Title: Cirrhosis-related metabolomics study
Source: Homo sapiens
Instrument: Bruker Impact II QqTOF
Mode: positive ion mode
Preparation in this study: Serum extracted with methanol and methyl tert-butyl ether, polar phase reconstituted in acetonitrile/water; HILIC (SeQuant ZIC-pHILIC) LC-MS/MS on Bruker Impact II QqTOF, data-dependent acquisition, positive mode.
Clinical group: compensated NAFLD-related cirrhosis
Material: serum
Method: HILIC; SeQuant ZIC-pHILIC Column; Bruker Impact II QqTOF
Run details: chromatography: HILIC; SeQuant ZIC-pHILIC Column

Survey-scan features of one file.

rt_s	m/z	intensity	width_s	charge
302	780.388	1.0e3	29	-
302	743.356	8.6e2	21	3
302	795.158	7.7e2	26	-
305	228.202	2.4e3	62	-
305	448.314	2.0e3	32	1
305	271.172	1.9e3	21	-
305	540.326	1.7e3	21	-
305	601.275	1.3e3	27	-
305	539.121	1.2e3	30	-
305	421.215	1.1e3	27	-
305	697.332	1.1e3	103	-
305	842.002	9.2e2	29	-
305	839.392	7.9e2	21	-
305	682.986	7.8e2	18	-
308	538.310	1.8e3	24	-
308	270.162	1.4e3	12	-
308	463.242	1.3e3	29	-
308	95.090	8.8e2	15	-
308	729.511	8.7e2	24	-
311	709.672	9.9e2	18	-
311	704.656	7.9e2	27	-
314	724.348	1.6e3	39	-
314	734.023	1.4e3	57	-
314	704.664	1.0e3	24	-
314	797.966	1.0e3	18	-
314	359.213	8.2e2	18	-
317	743.366	1.4e3	36	-
317	697.495	1.2e3	53	-
317	803.761	8.9e2	27	-
320	807.577	2.3e3	48	-
320	824.578	1.9e3	42	-
320	738.688	1.8e3	33	3
320	770.708	1.7e3	36	-
320	768.042	1.7e3	33	-
320	816.576	1.6e3	33	-
320	853.405	1.4e3	33	-
320	229.151	1.4e3	24	-
320	711.507	1.4e3	30	-
320	821.384	1.3e3	36	-
320	900.631	1.3e3	30	-
320	751.198	1.3e3	45	-
320	773.216	1.3e3	27	-
320	722.011	1.2e3	39	-
320	784.889	1.2e3	33	-
320	847.399	1.2e3	15	-
320	707.337	1.1e3	42	-
320	836.391	1.1e3	24	-
320	727.016	8.9e2	36	-
323	524.257	2.0e3	15	-
323	721.511	1.7e3	33	3
323	782.388	1.7e3	39	3
323	750.699	1.6e3	36	3
323	831.584	1.6e3	27	1
323	818.780	1.6e3	42	-
323	775.217	1.5e3	39	3
323	738.517	1.5e3	30	3
323	728.688	1.4e3	42	3
323	769.545	1.4e3	39	-
323	762.542	1.4e3	54	3
323	945.663	1.4e3	21	1
323	768.209	1.4e3	36	3
323	741.026	1.3e3	39	3
323	803.773	1.3e3	36	-
323	736.191	1.3e3	45	-
323	844.994	1.2e3	33	-
323	903.635	1.2e3	18	-
323	856.204	1.2e3	36	-
323	862.401	1.2e3	30	-
323	752.531	1.1e3	33	3
323	797.720	1.1e3	30	-
323	798.564	1.1e3	33	-
323	765.046	1.1e3	33	-
323	723.849	1.0e3	62	3
323	816.410	1.0e3	30	2
323	778.212	1.0e3	18	-
323	855.604	9.5e2	21	-
326	206.109	2.0e3	15	-
326	856.602	1.9e3	24	-
326	794.564	1.9e3	33	2
326	731.518	1.9e3	33	-
326	171.071	1.9e3	15	-
326	772.550	1.7e3	36	2
326	756.563	1.6e3	105	-
326	756.538	1.6e3	30	-
326	772.714	1.6e3	36	3
326	760.700	1.5e3	27	-
326	847.794	1.4e3	24	-
326	787.059	1.4e3	39	3
326	728.853	1.4e3	62	3
326	792.058	1.4e3	21	3
326	731.353	1.4e3	30	3
326	797.062	1.4e3	30	3
326	850.398	1.4e3	24	-
326	754.534	1.3e3	42	-
326	753.039	1.3e3	21	3
326	702.333	1.3e3	42	-
326	845.597	1.3e3	42	-
326	803.571	1.2e3	33	-
326	911.643	1.2e3	18	-
326	809.070	1.2e3	24	3
326	830.572	1.2e3	18	-
326	830.189	1.2e3	36	-
326	885.823	1.2e3	33	-
326	734.515	1.2e3	21	-
326	899.638	1.1e3	15	-
326	845.762	1.1e3	21	-
326	856.410	1.1e3	30	-
326	757.873	1.1e3	45	3
326	755.374	1.1e3	36	3
326	779.549	1.0e3	18	3
326	838.765	1.0e3	24	-
326	804.369	9.8e2	42	-
326	844.401	9.8e2	30	-
329	777.551	2.5e3	45	2
329	789.559	2.5e3	33	2
329	853.600	2.4e3	27	-
329	862.610	2.3e3	27	-
329	808.592	2.3e3	106	-
329	818.579	2.2e3	27	1
329	750.534	2.2e3	30	3
329	865.607	2.1e3	27	-
329	745.865	2.1e3	36	3
329	826.584	1.9e3	36	1
329	811.575	1.9e3	45	2
329	844.794	1.8e3	24	-
329	716.842	1.7e3	51	-
329	770.212	1.7e3	45	-
329	719.178	1.7e3	36	3
329	775.050	1.7e3	39	3
329	877.011	1.6e3	30	-
329	758.038	1.6e3	48	3
329	835.989	1.6e3	24	-
329	748.197	1.6e3	39	2
329	871.609	1.6e3	24	-
329	853.800	1.6e3	36	-
329	912.238	1.6e3	15	-
329	760.377	1.6e3	27	-
329	780.052	1.5e3	27	3
329	801.565	1.5e3	39	3
329	702.500	1.5e3	48	-
329	726.686	1.5e3	42	-
329	879.620	1.5e3	39	-
329	894.435	1.5e3	15	-
329	932.658	1.5e3	21	-
329	868.012	1.5e3	24	-
329	906.237	1.5e3	15	-
329	755.870	1.4e3	39	2
329	839.192	1.4e3	36	-
329	811.613	1.4e3	97	-
329	847.997	1.4e3	36	-
329	874.014	1.4e3	27	-
329	814.237	1.4e3	24	3
329	787.224	1.4e3	30	3
329	842.593	1.4e3	18	-
329	721.678	1.4e3	30	-
329	865.214	1.4e3	39	-
329	844.596	1.4e3	33	-
329	773.544	1.4e3	36	-
329	829.084	1.4e3	36	-
329	804.395	1.4e3	27	3
329	709.506	1.4e3	148	-
329	719.012	1.3e3	130	3
329	814.078	1.3e3	24	2
329	821.759	1.3e3	27	-
329	768.370	1.3e3	42	-
329	789.892	1.3e3	39	3
329	709.340	1.3e3	59	-
329	926.652	1.3e3	12	-
329	740.526	1.3e3	145	3
329	714.508	1.3e3	42	-
329	857.000	1.3e3	36	-
329	883.026	1.3e3	18	-
329	802.065	1.3e3	33	2
329	909.641	1.3e3	45	-
329	871.017	1.3e3	36	-
329	886.221	1.3e3	15	-
329	921.047	1.2e3	18	-
329	716.679	1.2e3	115	3
329	782.886	1.2e3	30	-
329	781.556	1.2e3	33	-
329	792.359	1.2e3	33	-
329	868.214	1.2e3	21	-
329	762.708	1.2e3	36	3
329	745.698	1.2e3	51	3
329	900.232	1.2e3	36	-
329	877.217	1.2e3	30	-
329	721.355	1.2e3	42	-
329	807.170	1.2e3	21	-
329	831.420	1.2e3	18	-
329	880.611	1.2e3	21	-
329	823.914	1.2e3	36	3
329	732.564	1.2e3	103	-
329	900.433	1.2e3	36	-
329	823.748	1.1e3	24	3
329	705.000	1.1e3	39	-
329	824.785	1.1e3	18	-
329	897.440	1.1e3	21	-
329	806.972	1.1e3	45	-
329	782.224	1.1e3	42	2
329	877.432	1.1e3	30	-
